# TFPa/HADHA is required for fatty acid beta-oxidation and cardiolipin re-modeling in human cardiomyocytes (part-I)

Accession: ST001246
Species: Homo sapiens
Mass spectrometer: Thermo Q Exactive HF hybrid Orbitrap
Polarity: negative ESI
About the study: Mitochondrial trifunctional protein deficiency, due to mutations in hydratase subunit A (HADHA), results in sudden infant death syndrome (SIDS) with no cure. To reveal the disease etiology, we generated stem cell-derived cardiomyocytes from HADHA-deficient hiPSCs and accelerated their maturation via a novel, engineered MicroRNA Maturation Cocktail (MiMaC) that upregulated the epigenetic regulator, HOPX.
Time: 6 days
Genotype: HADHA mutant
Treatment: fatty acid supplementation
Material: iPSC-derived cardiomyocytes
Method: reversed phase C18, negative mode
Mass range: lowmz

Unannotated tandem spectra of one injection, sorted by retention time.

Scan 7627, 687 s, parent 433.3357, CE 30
72.7433|30, 171.3634|30, 219.5934|45, 283.2645|33, 331.2688|100

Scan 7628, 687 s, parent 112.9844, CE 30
78.1688|79, 101.8794|100

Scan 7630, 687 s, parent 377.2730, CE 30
89.8700|17, 164.9927|17, 213.0544|80, 213.0804|100, 304.2521|25, 330.2083|18

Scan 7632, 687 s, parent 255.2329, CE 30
255.1691|1, 255.2329|100, 255.2829|1, 255.2973|1, 255.3134|1

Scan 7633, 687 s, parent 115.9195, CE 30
89.0133|19, 99.9245|19, 115.9194|100

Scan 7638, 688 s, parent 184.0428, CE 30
76.9687|5, 94.9792|3, 113.9251|1, 164.0163|1, 166.0322|12, 182.0274|1, 184.0428|100

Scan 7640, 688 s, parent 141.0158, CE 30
88.7731|100

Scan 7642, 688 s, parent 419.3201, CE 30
71.4630|13, 110.4441|14, 115.4096|15, 144.4770|13, 213.4399|100, 255.2307|30, 395.6810|15

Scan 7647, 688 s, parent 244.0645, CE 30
100.9324|37, 115.9196|100, 158.9745|37, 166.0319|13, 184.0428|99, 214.2575|11, 217.9010|9

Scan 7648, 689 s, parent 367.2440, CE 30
99.1057|24, 202.9866|100, 217.0014|45

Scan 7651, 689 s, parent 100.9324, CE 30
99.9246|54, 100.9122|1, 100.9324|100

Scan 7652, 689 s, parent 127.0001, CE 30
83.8509|81, 84.9892|82, 112.7437|75, 121.3477|100
